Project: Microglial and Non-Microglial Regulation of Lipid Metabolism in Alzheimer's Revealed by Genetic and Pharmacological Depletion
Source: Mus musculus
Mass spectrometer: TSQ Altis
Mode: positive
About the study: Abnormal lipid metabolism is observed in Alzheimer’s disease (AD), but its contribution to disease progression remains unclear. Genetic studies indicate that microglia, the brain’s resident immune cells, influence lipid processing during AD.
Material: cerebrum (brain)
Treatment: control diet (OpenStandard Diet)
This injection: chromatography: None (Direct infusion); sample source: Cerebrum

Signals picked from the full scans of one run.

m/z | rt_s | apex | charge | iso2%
904.1 | 362 | 7.9e4 | - | -
903.4 | 362 | 7.8e4 | - | -
702.0 | 363 | 9.7e4 | - | -
892.4 | 363 | 9.1e4 | - | -
943.4 | 363 | 9.0e4 | - | -
957.2 | 363 | 8.5e4 | - | -
995.7 | 363 | 7.9e4 | - | -
625.6 | 363 | 7.9e4 | - | -
914.4 | 364 | 1.1e5 | - | -
952.4 | 364 | 1.0e5 | - | -
921.8 | 364 | 1.0e5 | 1 | -
642.9 | 364 | 9.5e4 | - | -
664.0 | 364 | 9.4e4 | - | -
606.2 | 364 | 8.6e4 | - | -
996.5 | 364 | 8.4e4 | - | -
933.0 | 364 | 7.1e4 | - | -
974.5 | 364 | 7.1e4 | - | -
641.6 | 365 | 9.5e4 | - | -
961.5 | 365 | 7.7e4 | - | -
999.5 | 365 | 5.7e4 | - | -
881.5 | 366 | 9.2e4 | - | -
893.9 | 366 | 8.9e4 | 1 | -
629.9 | 366 | 7.9e4 | - | -
891.0 | 366 | 7.9e4 | - | -
988.1 | 366 | 6.7e4 | - | -
920.1 | 366 | 6.5e4 | - | -
837.0 | 366 | 1.1e5 | - | -
655.7 | 366 | 1.0e5 | - | -
927.0 | 366 | 9.8e4 | - | -
855.0 | 366 | 9.7e4 | - | -
863.2 | 366 | 9.7e4 | - | -
676.7 | 366 | 9.4e4 | - | -
979.2 | 366 | 8.2e4 | - | -
962.4 | 366 | 8.1e4 | - | -
666.9 | 366 | 8.0e4 | - | -
966.2 | 366 | 7.5e4 | - | -
925.2 | 366 | 7.4e4 | - | -
638.2 | 367 | 1.0e5 | - | -
698.9 | 367 | 9.9e4 | - | -
662.0 | 367 | 9.6e4 | - | -
642.4 | 367 | 9.1e4 | - | -
866.1 | 367 | 8.9e4 | - | -
844.0 | 368 | 1.0e5 | - | -
718.7 | 368 | 8.9e4 | - | -
948.0 | 368 | 8.1e4 | - | -
973.1 | 368 | 7.4e4 | - | -
884.7 | 369 | 1.2e5 | - | -
827.1 | 369 | 1.1e5 | - | -
638.9 | 369 | 1.0e5 | - | -
900.2 | 369 | 8.1e4 | - | -
875.3 | 369 | 7.7e4 | - | -
960.4 | 369 | 6.4e4 | - | -
924.3 | 369 | 5.5e4 | - | -
870.9 | 370 | 1.1e5 | - | -
640.8 | 370 | 8.9e4 | - | -
956.8 | 370 | 8.2e4 | - | -
962.8 | 370 | 8.1e4 | - | -
862.4 | 370 | 1.2e5 | - | -
668.9 | 370 | 1.1e5 | - | -
951.8 | 370 | 1.1e5 | 1 | -
953.9 | 370 | 9.2e4 | 1 | -
951.2 | 370 | 7.0e4 | - | -
986.5 | 370 | 6.1e4 | - | -
826.1 | 371 | 1.1e5 | - | -
957.4 | 371 | 1.1e5 | - | -
908.9 | 371 | 1.0e5 | - | -
859.3 | 371 | 8.8e4 | - | -
610.6 | 372 | 1.2e5 | - | -
801.1 | 372 | 1.1e5 | - | -
732.8 | 372 | 1.0e5 | - | -
867.1 | 372 | 9.5e4 | - | -
935.9 | 372 | 7.3e4 | - | -
961.9 | 372 | 7.2e4 | - | -
745.1 | 373 | 1.2e5 | - | -
897.7 | 373 | 1.0e5 | - | -
684.0 | 373 | 9.4e4 | - | -
980.9 | 373 | 9.3e4 | - | -
978.3 | 373 | 9.1e4 | - | -
964.1 | 373 | 8.4e4 | - | -
987.1 | 373 | 7.3e4 | - | -
651.9 | 374 | 1.2e5 | - | -
623.0 | 374 | 1.2e5 | - | -
948.4 | 374 | 8.3e4 | - | -
987.7 | 374 | 6.6e4 | - | -
977.2 | 374 | 6.5e4 | - | -
721.1 | 374 | 1.2e5 | - | -
891.3 | 374 | 9.7e4 | - | -
971.5 | 374 | 8.6e4 | - | -
996.3 | 374 | 7.8e4 | - | -
956.0 | 374 | 6.9e4 | - | -
635.8 | 375 | 1.1e5 | - | -
916.9 | 375 | 1.0e5 | - | -
887.1 | 375 | 1.0e5 | - | -
882.8 | 375 | 1.0e5 | - | -
920.6 | 375 | 9.4e4 | - | -
888.9 | 375 | 4.4e4 | - | -
829.0 | 376 | 1.1e5 | - | -
728.1 | 376 | 9.0e4 | - | -
999.2 | 376 | 8.0e4 | - | -
976.3 | 376 | 6.5e4 | - | -
900.7 | 377 | 1.1e5 | - | -
946.6 | 377 | 1.1e5 | - | -
963.1 | 377 | 8.2e4 | - | -
986.3 | 377 | 7.2e4 | - | -
705.2 | 378 | 9.3e4 | - | -
868.1 | 378 | 8.5e4 | - | -
906.3 | 378 | 5.5e4 | - | -
853.6 | 378 | 9.8e4 | - | -
883.3 | 378 | 9.5e4 | - | -
895.3 | 379 | 1.0e5 | - | -
927.5 | 379 | 9.5e4 | - | -
958.3 | 379 | 9.2e4 | - | -
972.6 | 379 | 8.9e4 | - | -
993.6 | 379 | 7.0e4 | - | -
636.7 | 380 | 9.9e4 | - | -
880.2 | 380 | 9.4e4 | - | -
903.9 | 380 | 9.3e4 | - | -
643.7 | 380 | 8.2e4 | - | -
948.3 | 380 | 7.4e4 | - | -
733.8 | 380 | 7.3e4 | - | -
665.4 | 380 | 7.2e4 | - | -
976.8 | 380 | 5.9e4 | - | -
643.0 | 381 | 1.2e5 | - | -
713.5 | 381 | 1.1e5 | - | -
843.2 | 381 | 1.1e5 | - | -
878.5 | 381 | 1.1e5 | - | -
630.8 | 381 | 1.1e5 | - | -
877.5 | 381 | 9.9e4 | - | -
882.4 | 381 | 9.3e4 | - | -
905.6 | 381 | 9.0e4 | - | -
972.0 | 381 | 8.7e4 | - | -
938.5 | 381 | 8.2e4 | - | -
935.1 | 381 | 7.6e4 | - | -
987.5 | 381 | 7.2e4 | - | -
945.4 | 382 | 1.2e5 | - | -
939.9 | 382 | 1.1e5 | - | -
851.4 | 382 | 1.1e5 | - | -
879.5 | 382 | 1.1e5 | - | -
907.4 | 382 | 1.0e5 | - | -
988.8 | 382 | 1.0e5 | - | -
667.0 | 382 | 1.0e5 | - | -
630.1 | 382 | 9.6e4 | - | -
965.2 | 382 | 9.1e4 | - | -
990.4 | 382 | 8.6e4 | - | -
861.9 | 382 | 8.1e4 | - | -
983.7 | 382 | 7.9e4 | - | -
642.2 | 382 | 1.0e5 | - | -
651.1 | 382 | 9.3e4 | - | -
923.4 | 382 | 9.3e4 | - | -
926.1 | 382 | 9.1e4 | - | -
636.1 | 382 | 7.8e4 | - | -
931.9 | 382 | 7.2e4 | - | -
871.7 | 383 | 1.2e5 | - | -
957.4 | 383 | 8.0e4 | - | -
986.7 | 383 | 7.1e4 | - | -
610.8 | 383 | 7.0e4 | - | -
604.9 | 384 | 1.2e5 | - | -
900.1 | 385 | 1.2e5 | - | -
962.7 | 385 | 1.1e5 | - | -
935.5 | 385 | 1.0e5 | - | -
620.0 | 386 | 1.2e5 | - | -
980.8 | 386 | 1.0e5 | 1 | -
883.3 | 386 | 9.6e4 | - | -
942.0 | 386 | 9.5e4 | 1 | -
919.0 | 386 | 9.0e4 | - | -
969.2 | 386 | 9.0e4 | - | -
953.0 | 386 | 6.9e4 | - | -
877.1 | 386 | 1.2e5 | - | -
929.8 | 386 | 1.2e5 | - | -
876.2 | 386 | 1.1e5 | - | -
909.4 | 386 | 9.4e4 | - | -
862.3 | 386 | 9.3e4 | - | -
699.1 | 386 | 8.8e4 | - | -
701.9 | 386 | 7.3e4 | - | -
893.1 | 386 | 5.2e4 | - | -
983.2 | 387 | 1.0e5 | - | -
605.7 | 387 | 9.6e4 | - | -
690.9 | 387 | 8.5e4 | - | -
897.1 | 388 | 1.0e5 | - | -
968.8 | 388 | 9.9e4 | - | -
612.6 | 388 | 9.8e4 | - | -
902.1 | 388 | 9.6e4 | - | -
854.0 | 388 | 9.5e4 | - | -
973.0 | 388 | 8.3e4 | - | -
624.7 | 388 | 7.8e4 | - | -
639.8 | 389 | 1.1e5 | - | -
857.3 | 389 | 1.0e5 | - | -
868.4 | 389 | 1.0e5 | - | -
704.1 | 389 | 8.5e4 | - | -
893.9 | 389 | 7.1e4 | - | -
956.3 | 389 | 6.9e4 | - | -
662.4 | 390 | 1.1e5 | - | -
974.3 | 390 | 1.0e5 | - | -
641.5 | 390 | 1.0e5 | - | -
908.5 | 390 | 9.9e4 | - | -
602.2 | 390 | 9.2e4 | - | -
907.8 | 390 | 9.2e4 | - | -
947.2 | 390 | 8.5e4 | - | -
960.5 | 390 | 7.5e4 | - | -
930.1 | 390 | 7.2e4 | - | -
